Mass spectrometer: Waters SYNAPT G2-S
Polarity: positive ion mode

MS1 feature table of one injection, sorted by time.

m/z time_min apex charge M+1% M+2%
348.883 14.06 2.2e2 - - -
445.804 14.06 2.0e2 - - -
301.887 14.06 1.6e2 - - -
238.934 14.11 4.0e2 - - -
224.909 14.11 3.8e2 - - -
301.072 14.11 2.9e2 - - -
317.851 14.11 2.0e2 - - -
312.843 14.11 2.0e2 - - -
226.393 14.11 1.9e2 - - -
284.902 14.11 1.8e2 - - -
175.919 14.11 1.7e2 - - -
270.890 14.19 3.6e2 - - -
273.884 14.19 3.2e2 - - -
145.967 14.19 1.5e2 - - -
308.857 14.25 2.0e2 - - -
153.921 14.25 1.8e2 - - -
220.925 14.25 1.6e2 - - -
128.972 14.30 1.7e2 - - -
219.928 14.38 3.6e2 - - -
261.904 14.38 1.9e2 - - -
317.857 14.44 1.8e2 - - -
144.982 14.44 1.3e2 - - -
275.892 14.52 5.0e2 - - -
303.075 14.52 3.9e2 - - -
248.962 14.52 2.5e2 - - -
195.932 14.52 1.5e2 - - -
288.921 14.57 4.5e2 - - -
365.819 14.65 9.2e1 - - -
